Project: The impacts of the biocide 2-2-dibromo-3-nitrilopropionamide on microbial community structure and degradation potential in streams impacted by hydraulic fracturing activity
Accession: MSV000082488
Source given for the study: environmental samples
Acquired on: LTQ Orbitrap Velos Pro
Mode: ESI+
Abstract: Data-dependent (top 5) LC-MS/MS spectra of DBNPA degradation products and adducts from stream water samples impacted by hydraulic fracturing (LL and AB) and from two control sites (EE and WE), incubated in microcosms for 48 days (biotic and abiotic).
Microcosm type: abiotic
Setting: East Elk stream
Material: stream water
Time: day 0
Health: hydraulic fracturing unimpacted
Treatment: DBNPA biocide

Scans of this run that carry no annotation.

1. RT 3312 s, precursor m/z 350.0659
(304.024, 118), (321.050, 11), (322.034, 999), (340.045, 26), (350.066, 484)

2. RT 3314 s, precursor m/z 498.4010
(210.149, 46), (227.176, 37), (241.155, 36), (255.170, 89), (272.197, 37), (337.212, 319), (354.238, 230), (355.222, 247), (368.254, 39), (371.265, 90), (372.249, 71), (382.234, 161), (391.742, 55), (453.340, 45), (454.292, 48), (454.346, 81), (471.352, 42), (471.375, 40), (481.302, 489), (481.338, 999), (482.286, 158), (482.344, 146)

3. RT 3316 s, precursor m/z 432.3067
(208.954, 63), (210.951, 78), (293.212, 19), (315.793, 16), (318.922, 65), (319.925, 18), (320.919, 367), (321.922, 62), (322.916, 263), (332.199, 22), (333.200, 24), (343.017, 16), (369.192, 22), (369.226, 24), (386.088, 32), (387.090, 167), (401.072, 16), (405.902, 16), (414.080, 999), (414.233, 280), (414.272, 28), (415.255, 22)

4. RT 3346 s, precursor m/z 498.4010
(210.148, 49), (244.203, 57), (255.170, 72), (272.196, 54), (337.212, 350), (354.238, 240), (355.222, 239), (371.265, 83), (372.250, 60), (382.233, 191), (391.743, 120), (454.289, 70), (454.347, 83), (455.323, 36), (463.328, 45), (464.274, 45), (471.352, 42), (481.302, 541), (481.338, 999), (482.285, 205), (482.315, 73), (482.344, 133)

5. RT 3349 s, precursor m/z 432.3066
(119.891, 27), (180.097, 27), (208.953, 106), (210.950, 89), (318.922, 57), (319.926, 34), (320.919, 549), (321.924, 59), (322.916, 314), (333.201, 33), (335.004, 35), (339.733, 28), (351.215, 36), (369.193, 28), (369.229, 35), (372.239, 43), (386.088, 58), (387.090, 400), (396.051, 40), (399.677, 27), (414.080, 999), (414.233, 78)

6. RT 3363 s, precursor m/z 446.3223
(179.183, 145), (203.119, 214), (240.206, 167), (240.906, 128), (319.780, 127), (347.850, 999), (365.232, 197), (383.206, 689), (383.243, 169), (401.175, 902), (414.081, 213), (423.683, 137), (428.042, 195), (428.305, 159), (429.003, 380), (429.071, 506), (429.286, 282), (430.088, 297), (433.461, 150), (433.776, 155), (437.330, 299), (437.835, 282)

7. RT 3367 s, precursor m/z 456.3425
(209.165, 71), (210.149, 36), (210.168, 73), (211.152, 20), (211.172, 30), (212.164, 49), (226.191, 22), (227.175, 14), (227.195, 30), (228.198, 13), (245.186, 85), (311.270, 23), (336.228, 25), (337.212, 148), (338.234, 79), (355.223, 172), (419.329, 32), (420.322, 12), (435.334, 48), (437.339, 999), (438.333, 681), (456.343, 961)

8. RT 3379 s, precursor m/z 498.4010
(216.124, 47), (227.175, 42), (244.202, 67), (255.170, 83), (272.196, 39), (337.211, 401), (354.238, 192), (355.222, 226), (369.223, 44), (371.265, 47), (372.248, 77), (382.233, 163), (391.743, 62), (453.306, 42), (453.341, 72), (454.289, 80), (454.346, 165), (471.349, 76), (481.301, 550), (481.338, 999), (482.285, 150), (482.342, 168)

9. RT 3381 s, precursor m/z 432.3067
(115.043, 23), (122.917, 22), (208.953, 58), (209.118, 21), (210.950, 93), (309.706, 24), (318.922, 53), (319.925, 26), (320.919, 470), (321.922, 57), (322.324, 21), (322.916, 334), (323.024, 23), (333.199, 44), (346.741, 23), (386.087, 38), (387.090, 269), (396.052, 32), (414.080, 999), (414.229, 41), (414.969, 32), (418.064, 20)

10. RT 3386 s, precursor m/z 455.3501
(209.165, 188), (210.149, 48), (210.168, 177), (211.152, 43), (226.191, 66), (227.195, 62), (228.159, 11), (229.163, 12), (326.280, 10), (327.284, 29), (336.228, 74), (337.232, 197), (344.310, 19), (418.326, 67), (436.336, 999), (437.339, 42), (455.349, 842)

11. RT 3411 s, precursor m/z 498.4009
(244.202, 52), (255.170, 108), (272.197, 45), (336.227, 36), (337.212, 326), (354.238, 266), (355.222, 253), (368.255, 44), (371.265, 96), (372.249, 126), (382.234, 184), (391.743, 97), (427.005, 86), (454.289, 51), (454.347, 58), (463.293, 31), (464.277, 62), (471.352, 87), (481.302, 634), (481.338, 999), (482.285, 200), (482.343, 174)

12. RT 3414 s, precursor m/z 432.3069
(129.094, 18), (208.954, 47), (210.950, 88), (239.006, 20), (257.783, 19), (318.921, 72), (319.925, 24), (320.919, 401), (321.922, 53), (322.916, 254), (325.256, 18), (333.200, 34), (369.227, 29), (373.774, 46), (387.091, 177), (396.050, 23), (414.080, 999), (414.232, 68), (415.253, 19), (420.896, 19), (423.308, 63), (432.305, 22)

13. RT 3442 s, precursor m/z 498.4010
(210.149, 42), (244.201, 40), (245.185, 42), (255.170, 90), (272.196, 70), (337.211, 380), (338.213, 37), (354.238, 256), (355.222, 240), (368.254, 39), (371.265, 73), (372.249, 98), (382.233, 179), (391.743, 60), (392.247, 41), (454.291, 61), (454.345, 35), (471.351, 69), (481.302, 495), (481.337, 999), (482.285, 213), (482.343, 163)

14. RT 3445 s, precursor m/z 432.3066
(138.106, 27), (208.953, 93), (210.149, 44), (210.950, 101), (251.315, 27), (318.922, 100), (319.927, 46), (320.919, 676), (321.923, 71), (322.916, 491), (332.195, 55), (333.201, 47), (336.217, 34), (337.901, 28), (369.192, 27), (386.091, 35), (387.091, 242), (396.052, 31), (413.292, 36), (414.080, 999), (414.146, 27), (414.231, 128)

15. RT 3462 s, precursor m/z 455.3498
(209.165, 178), (210.149, 40), (210.168, 172), (211.152, 37), (226.191, 57), (227.195, 55), (327.284, 23), (336.228, 67), (337.232, 188), (344.310, 16), (418.326, 58), (436.336, 999), (437.339, 37), (455.349, 783)

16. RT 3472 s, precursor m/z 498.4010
(130.008, 34), (203.868, 30), (222.258, 34), (223.952, 31), (256.178, 32), (335.651, 30), (337.212, 79), (354.240, 55), (362.008, 31), (371.303, 45), (377.798, 35), (383.238, 56), (392.299, 34), (395.834, 31), (418.122, 36), (453.156, 38), (453.346, 999), (461.394, 31), (476.353, 43), (480.133, 59), (480.356, 106), (481.341, 290)

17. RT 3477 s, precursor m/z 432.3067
(146.144, 28), (165.061, 26), (208.953, 151), (209.165, 26), (210.148, 30), (210.950, 133), (275.090, 56), (276.093, 46), (276.260, 26), (318.922, 114), (319.926, 42), (320.919, 839), (321.923, 72), (322.916, 492), (333.200, 75), (382.207, 27), (387.090, 189), (413.292, 26), (414.080, 999), (414.233, 273), (415.253, 38), (432.308, 30)

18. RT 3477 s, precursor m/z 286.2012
(74.094, 20), (95.086, 26), (112.846, 15), (114.092, 46), (124.152, 16), (126.921, 15), (137.834, 15), (159.150, 23), (164.135, 18), (165.168, 16), (224.129, 38), (239.996, 44), (241.155, 469), (255.170, 29), (258.005, 37), (258.840, 17), (268.151, 15), (268.161, 16), (268.201, 61), (269.150, 289), (269.186, 999)

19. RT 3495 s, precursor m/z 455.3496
(209.165, 197), (210.149, 50), (210.168, 184), (211.152, 49), (226.191, 64), (227.195, 64), (228.159, 15), (229.163, 13), (326.281, 11), (327.284, 30), (336.228, 69), (337.232, 210), (344.310, 21), (418.326, 69), (436.336, 999), (437.339, 56), (455.349, 876)

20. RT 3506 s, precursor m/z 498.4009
(210.149, 40), (241.154, 53), (255.170, 92), (272.197, 45), (336.227, 33), (337.212, 374), (340.259, 125), (354.238, 266), (355.222, 231), (368.254, 33), (371.265, 97), (372.250, 81), (382.233, 199), (391.742, 78), (454.290, 76), (454.347, 70), (464.276, 56), (471.352, 63), (481.301, 577), (481.338, 999), (482.286, 184), (482.343, 157)

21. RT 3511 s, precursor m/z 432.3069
(120.024, 28), (122.847, 18), (208.953, 69), (210.950, 92), (223.146, 17), (255.769, 20), (266.247, 17), (269.820, 17), (318.922, 85), (320.919, 485), (321.922, 79), (322.916, 332), (333.201, 45), (369.191, 28), (369.227, 36), (387.091, 232), (392.347, 23), (396.056, 26), (408.987, 24), (414.080, 999), (414.231, 85), (415.252, 28)

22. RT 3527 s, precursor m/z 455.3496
(209.165, 202), (210.149, 53), (210.168, 184), (211.152, 46), (226.191, 67), (227.195, 63), (228.159, 14), (229.163, 12), (326.281, 10), (327.284, 31), (336.228, 75), (337.232, 208), (344.310, 20), (418.326, 67), (436.336, 999), (437.339, 61), (455.349, 848)

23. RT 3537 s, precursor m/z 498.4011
(143.110, 49), (146.856, 41), (218.995, 45), (229.913, 35), (229.920, 36), (239.031, 51), (257.895, 43), (279.880, 47), (294.711, 44), (337.212, 54), (354.240, 86), (371.306, 56), (424.252, 46), (453.346, 999), (470.371, 63), (480.318, 55), (480.358, 124), (481.341, 433)

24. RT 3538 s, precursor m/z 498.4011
(241.154, 65), (244.202, 53), (255.170, 97), (272.197, 93), (337.212, 431), (354.238, 318), (355.222, 224), (368.253, 57), (371.265, 65), (372.249, 102), (382.233, 257), (391.742, 53), (454.289, 72), (454.347, 57), (455.322, 73), (463.291, 127), (464.274, 62), (471.374, 46), (481.302, 999), (481.337, 951), (482.285, 265), (482.343, 198)

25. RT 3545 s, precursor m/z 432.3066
(129.940, 24), (130.825, 25), (194.156, 24), (208.953, 106), (210.950, 143), (229.857, 29), (254.777, 25), (294.878, 24), (299.116, 58), (318.922, 92), (319.927, 38), (320.919, 539), (321.923, 82), (322.916, 381), (332.194, 29), (386.086, 56), (387.090, 331), (410.186, 25), (414.080, 999), (414.146, 31), (414.231, 46), (428.070, 27)

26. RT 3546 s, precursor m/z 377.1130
(303.039, 26), (321.051, 124), (331.071, 179), (349.082, 999), (377.113, 547)

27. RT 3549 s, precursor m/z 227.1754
(56.943, 15), (68.079, 14), (70.954, 15), (82.902, 16), (93.098, 13), (100.112, 29), (101.115, 27), (120.024, 19), (155.809, 16), (162.896, 16), (164.146, 63), (199.190, 15), (210.148, 31), (210.168, 999)

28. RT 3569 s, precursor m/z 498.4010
(227.176, 39), (244.202, 60), (255.170, 149), (272.195, 50), (337.212, 392), (354.238, 226), (355.223, 262), (371.265, 98), (372.250, 84), (382.234, 207), (391.743, 72), (419.026, 38), (426.878, 37), (454.288, 52), (454.346, 132), (455.323, 45), (463.290, 69), (481.103, 41), (481.302, 607), (481.338, 999), (482.285, 238), (482.342, 178)

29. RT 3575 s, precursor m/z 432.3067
(118.070, 21), (127.056, 18), (157.125, 19), (187.850, 20), (194.030, 20), (208.953, 70), (210.951, 73), (226.020, 20), (285.808, 21), (318.924, 56), (319.926, 38), (320.919, 368), (321.923, 28), (322.916, 318), (336.215, 23), (360.180, 20), (369.227, 32), (387.091, 282), (396.047, 26), (414.080, 999), (414.232, 54), (415.081, 22)

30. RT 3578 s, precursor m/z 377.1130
(303.040, 26), (321.051, 119), (331.071, 162), (349.082, 999), (377.113, 416)

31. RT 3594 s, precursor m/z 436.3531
(166.159, 14), (182.154, 17), (209.165, 238), (210.149, 146), (210.168, 27), (211.152, 20), (226.191, 469), (227.175, 15), (227.195, 54), (228.159, 36), (308.270, 18), (309.254, 26), (318.218, 13), (324.265, 16), (325.296, 26), (326.280, 50), (335.244, 56), (336.228, 999), (337.232, 200), (391.343, 14), (417.322, 414), (418.326, 109)

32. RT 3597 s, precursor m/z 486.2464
(159.102, 107), (177.068, 183), (201.112, 206), (209.058, 265), (215.128, 129), (257.138, 99), (275.149, 208), (293.115, 120), (325.141, 171), (337.212, 532), (338.216, 232), (349.141, 152), (354.239, 270), (355.223, 567), (356.226, 99), (367.152, 462), (423.178, 469), (441.189, 596), (450.316, 140), (467.323, 421), (468.305, 999), (469.310, 330)

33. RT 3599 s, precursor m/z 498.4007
(153.028, 38), (161.837, 36), (177.926, 36), (203.135, 37), (254.036, 39), (254.962, 37), (276.257, 41), (292.230, 37), (295.073, 35), (305.232, 48), (331.299, 43), (336.218, 48), (349.424, 39), (354.240, 66), (357.144, 37), (401.359, 34), (416.482, 37), (453.345, 999), (470.372, 56), (477.858, 37), (480.354, 109), (481.340, 339)

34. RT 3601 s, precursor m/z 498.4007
(210.148, 43), (244.202, 77), (255.170, 102), (272.196, 65), (337.212, 331), (354.238, 289), (355.222, 223), (368.254, 68), (371.264, 97), (372.249, 103), (382.233, 192), (384.250, 53), (391.743, 100), (454.290, 71), (454.346, 69), (455.324, 45), (463.290, 53), (464.275, 55), (481.302, 581), (481.338, 999), (482.285, 273), (482.342, 220)

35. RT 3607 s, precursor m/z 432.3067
(120.024, 50), (174.213, 35), (208.953, 69), (210.950, 115), (234.763, 39), (269.930, 36), (276.102, 40), (320.919, 602), (321.923, 103), (322.916, 385), (326.216, 37), (330.876, 35), (335.004, 49), (386.087, 83), (387.090, 520), (387.179, 82), (408.153, 36), (414.080, 999), (414.232, 63), (415.068, 34), (422.159, 35), (427.004, 41)

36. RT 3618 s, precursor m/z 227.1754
(53.993, 23), (62.006, 28), (63.918, 18), (80.918, 23), (86.978, 19), (95.062, 19), (100.112, 47), (101.115, 26), (113.987, 20), (164.145, 56), (210.168, 999), (224.775, 19), (224.785, 24)

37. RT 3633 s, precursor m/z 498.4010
(241.154, 41), (244.201, 32), (255.171, 102), (337.212, 326), (354.238, 235), (355.222, 237), (371.265, 73), (372.249, 99), (382.234, 172), (391.743, 126), (392.246, 35), (454.291, 47), (454.345, 129), (464.276, 65), (471.319, 28), (471.353, 78), (476.849, 33), (481.094, 40), (481.302, 541), (481.338, 999), (482.285, 205), (482.343, 167)

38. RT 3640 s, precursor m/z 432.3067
(129.051, 30), (208.953, 103), (210.950, 100), (294.214, 30), (310.885, 35), (318.923, 100), (320.919, 544), (321.923, 59), (322.916, 305), (328.953, 31), (333.201, 41), (336.226, 44), (369.193, 32), (369.228, 54), (386.087, 59), (387.091, 471), (387.178, 94), (387.200, 47), (396.984, 29), (414.080, 999), (414.230, 48), (423.804, 55)

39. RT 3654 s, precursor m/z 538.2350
(177.068, 46), (179.065, 51), (215.129, 45), (233.139, 47), (241.085, 48), (243.037, 55), (243.082, 42), (251.106, 137), (253.103, 134), (271.069, 102), (289.079, 57), (289.166, 44), (325.143, 151), (327.139, 150), (335.085, 73), (345.106, 106), (363.116, 153), (401.132, 43), (419.143, 214), (437.154, 164), (493.180, 999), (520.377, 69)

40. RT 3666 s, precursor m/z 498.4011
(241.154, 48), (244.202, 54), (255.170, 151), (272.197, 65), (337.212, 387), (354.238, 317), (355.222, 275), (371.265, 86), (372.250, 87), (382.233, 232), (391.743, 80), (445.278, 51), (454.291, 94), (454.346, 62), (455.321, 66), (463.291, 116), (464.277, 72), (471.352, 64), (481.301, 999), (481.338, 846), (482.285, 266), (482.342, 161)

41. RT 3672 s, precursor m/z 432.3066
(116.035, 31), (208.953, 67), (210.950, 121), (212.950, 30), (237.075, 28), (272.902, 33), (305.220, 36), (318.921, 88), (320.919, 618), (321.924, 66), (322.916, 404), (333.200, 55), (351.216, 41), (369.196, 36), (369.227, 70), (386.088, 44), (387.090, 381), (387.177, 28), (387.195, 47), (414.080, 999), (414.231, 91), (415.254, 35)

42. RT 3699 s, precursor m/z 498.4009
(244.202, 52), (255.170, 93), (272.196, 68), (337.212, 350), (354.238, 297), (355.222, 226), (371.265, 96), (372.249, 96), (382.233, 218), (391.742, 95), (392.244, 45), (453.020, 61), (454.289, 54), (454.347, 50), (464.274, 49), (471.352, 57), (481.301, 627), (481.337, 999), (481.370, 42), (482.285, 201), (482.312, 55), (482.343, 168)

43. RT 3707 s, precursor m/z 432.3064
(117.116, 41), (127.154, 39), (152.186, 42), (157.910, 38), (173.954, 39), (180.073, 44), (208.953, 125), (210.951, 152), (318.099, 39), (318.923, 96), (320.919, 813), (321.922, 95), (322.916, 570), (332.198, 97), (333.201, 85), (337.080, 40), (387.091, 420), (387.194, 56), (414.080, 999), (414.232, 86), (415.078, 49), (418.087, 60)

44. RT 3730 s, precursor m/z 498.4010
(141.037, 40), (166.873, 41), (169.838, 47), (250.288, 35), (291.226, 37), (306.853, 44), (336.228, 45), (354.240, 72), (356.306, 36), (371.304, 73), (423.712, 43), (432.815, 42), (439.804, 43), (450.717, 38), (453.346, 999), (470.371, 81), (480.127, 53), (480.358, 162), (481.341, 480)

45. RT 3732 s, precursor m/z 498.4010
(210.148, 38), (244.202, 45), (255.170, 95), (272.197, 57), (337.212, 370), (354.239, 314), (355.222, 245), (368.257, 40), (371.266, 102), (372.249, 96), (382.234, 217), (391.743, 93), (454.290, 69), (454.346, 54), (463.290, 67), (463.327, 38), (464.276, 63), (471.352, 53), (481.301, 657), (481.338, 999), (482.285, 232), (482.343, 184)

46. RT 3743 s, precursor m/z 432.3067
(120.123, 39), (208.953, 153), (209.164, 48), (210.950, 174), (212.947, 42), (235.163, 41), (318.923, 127), (320.919, 999), (321.922, 110), (322.916, 711), (332.199, 81), (333.200, 114), (351.212, 36), (362.194, 44), (367.122, 43), (369.228, 91), (386.087, 72), (387.091, 429), (387.178, 107), (387.201, 47), (414.080, 822), (414.231, 73)

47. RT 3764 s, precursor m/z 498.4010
(244.202, 39), (255.170, 94), (272.196, 71), (305.177, 62), (336.228, 44), (337.211, 330), (354.238, 210), (355.223, 227), (371.264, 112), (372.249, 95), (377.198, 87), (382.233, 192), (391.742, 160), (392.244, 65), (409.170, 40), (454.292, 76), (454.344, 63), (463.291, 56), (481.301, 703), (481.337, 999), (482.285, 231), (482.342, 168)

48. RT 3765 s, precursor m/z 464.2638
(167.051, 27), (190.233, 29), (196.106, 28), (210.149, 44), (241.155, 41), (263.942, 28), (317.940, 40), (323.197, 46), (335.200, 29), (336.232, 35), (337.211, 111), (338.243, 35), (349.131, 28), (352.222, 33), (354.239, 83), (368.218, 91), (382.234, 206), (429.286, 32), (447.162, 60), (447.297, 999), (448.280, 111), (453.336, 49)

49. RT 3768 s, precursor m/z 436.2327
(182.154, 27), (209.165, 265), (210.149, 177), (226.191, 471), (228.159, 53), (308.270, 19), (309.254, 31), (318.218, 12), (326.280, 16), (335.244, 68), (336.228, 999), (337.231, 18), (401.196, 13), (417.323, 381)

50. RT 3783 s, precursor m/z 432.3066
(120.024, 34), (199.866, 36), (208.953, 153), (209.165, 38), (210.950, 183), (318.922, 122), (319.923, 47), (320.919, 981), (321.923, 90), (322.916, 687), (332.196, 44), (333.200, 48), (351.214, 35), (360.021, 35), (369.194, 43), (369.226, 37), (386.088, 39), (387.091, 310), (387.179, 82), (396.065, 40), (414.080, 999), (414.233, 44)

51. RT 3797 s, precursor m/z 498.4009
(241.154, 74), (244.202, 64), (255.170, 84), (272.196, 99), (336.228, 59), (337.212, 355), (354.238, 278), (355.222, 168), (371.266, 106), (372.248, 122), (377.197, 82), (382.234, 317), (391.743, 160), (454.291, 72), (454.345, 78), (463.292, 149), (464.274, 67), (476.845, 70), (481.301, 999), (481.338, 984), (482.285, 283), (482.343, 199)

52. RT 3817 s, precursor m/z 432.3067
(127.941, 23), (160.962, 25), (161.923, 23), (208.953, 73), (210.950, 85), (217.891, 26), (233.132, 26), (318.922, 74), (320.919, 554), (321.921, 75), (322.916, 345), (342.890, 25), (351.217, 22), (369.226, 35), (386.086, 41), (387.091, 288), (387.178, 63), (401.923, 22), (414.080, 999), (414.227, 34), (415.104, 25), (418.088, 38)

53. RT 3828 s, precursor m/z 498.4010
(129.151, 44), (244.195, 48), (246.275, 44), (307.295, 41), (336.365, 43), (352.271, 52), (453.345, 999), (480.358, 105), (480.928, 46), (481.340, 360)

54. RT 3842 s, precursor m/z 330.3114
(114.091, 128), (198.149, 596), (199.152, 999), (202.050, 138), (209.165, 93), (214.143, 67), (227.176, 75), (232.039, 216), (242.139, 134), (243.142, 288), (244.202, 277), (248.035, 75), (267.160, 96), (267.196, 92), (270.243, 152), (285.144, 65), (303.077, 362), (312.180, 98), (312.226, 383), (312.242, 172), (312.265, 108), (313.212, 439)

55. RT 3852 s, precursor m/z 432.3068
(208.954, 79), (210.951, 81), (283.145, 30), (318.922, 67), (319.924, 56), (320.353, 32), (320.919, 628), (321.922, 95), (322.916, 371), (332.964, 29), (333.202, 49), (348.335, 32), (351.047, 115), (353.043, 66), (386.091, 49), (387.091, 395), (387.176, 57), (387.197, 91), (410.350, 29), (414.080, 999), (414.231, 57), (427.858, 29)

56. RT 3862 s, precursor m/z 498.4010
(148.130, 47), (158.164, 47), (161.978, 50), (163.126, 51), (174.089, 48), (240.870, 43), (262.047, 63), (273.977, 48), (336.219, 61), (354.240, 76), (366.950, 49), (374.745, 53), (453.345, 999), (475.229, 73), (480.355, 118), (481.340, 398)

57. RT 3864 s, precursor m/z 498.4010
(255.170, 131), (272.196, 70), (337.211, 433), (354.238, 255), (355.222, 302), (368.252, 48), (371.264, 104), (372.250, 97), (382.233, 215), (391.742, 115), (392.244, 65), (436.277, 72), (454.291, 55), (454.346, 72), (463.294, 47), (463.330, 54), (464.276, 76), (471.352, 64), (481.301, 843), (481.338, 999), (482.285, 201), (482.342, 166)

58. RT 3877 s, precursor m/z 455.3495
(209.165, 177), (210.149, 39), (210.168, 161), (211.152, 35), (226.191, 54), (227.195, 50), (327.284, 24), (336.228, 59), (337.232, 162), (344.310, 16), (418.326, 60), (436.336, 999), (437.339, 34), (455.350, 724)

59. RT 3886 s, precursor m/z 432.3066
(120.024, 29), (206.938, 22), (208.953, 66), (210.950, 76), (238.784, 20), (294.007, 21), (318.922, 54), (319.926, 35), (320.919, 469), (321.922, 67), (322.916, 295), (340.079, 57), (344.383, 21), (370.089, 78), (387.091, 184), (387.176, 41), (387.195, 35), (388.100, 140), (414.080, 999), (414.113, 42), (418.088, 29), (421.960, 24)

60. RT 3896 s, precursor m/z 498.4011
(251.842, 45), (255.171, 103), (269.071, 128), (287.083, 115), (334.057, 53), (337.215, 127), (354.240, 237), (371.302, 79), (382.086, 48), (383.238, 49), (391.745, 118), (397.009, 46), (420.766, 53), (453.123, 482), (453.172, 105), (453.307, 95), (453.345, 892), (470.373, 137), (476.345, 94), (480.130, 69), (480.357, 347), (481.341, 999)

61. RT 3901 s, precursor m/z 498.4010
(189.143, 32), (255.170, 78), (273.962, 34), (337.212, 323), (342.691, 32), (354.239, 197), (355.223, 201), (371.265, 62), (372.249, 64), (382.235, 148), (391.743, 126), (392.246, 64), (454.122, 54), (454.291, 83), (454.346, 85), (463.290, 63), (464.274, 57), (471.353, 58), (481.302, 680), (481.339, 999), (482.287, 197), (482.345, 135)

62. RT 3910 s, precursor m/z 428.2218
(141.091, 260), (149.018, 91), (151.033, 66), (159.102, 69), (163.033, 66), (165.050, 70), (169.045, 52), (177.049, 61), (179.065, 324), (198.149, 64), (215.128, 78), (221.075, 87), (235.091, 83), (251.085, 41), (253.101, 79), (297.217, 91), (323.196, 159), (341.208, 104), (383.174, 52), (400.046, 51), (410.264, 77), (410.301, 999)

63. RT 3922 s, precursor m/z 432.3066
(165.198, 32), (208.953, 135), (209.846, 31), (210.950, 160), (230.059, 32), (310.845, 29), (318.922, 145), (319.925, 63), (320.919, 999), (321.922, 158), (322.916, 662), (333.200, 54), (334.866, 33), (369.169, 51), (369.225, 45), (374.085, 58), (387.090, 254), (387.178, 133), (403.087, 121), (414.080, 833), (414.232, 48), (424.699, 31)
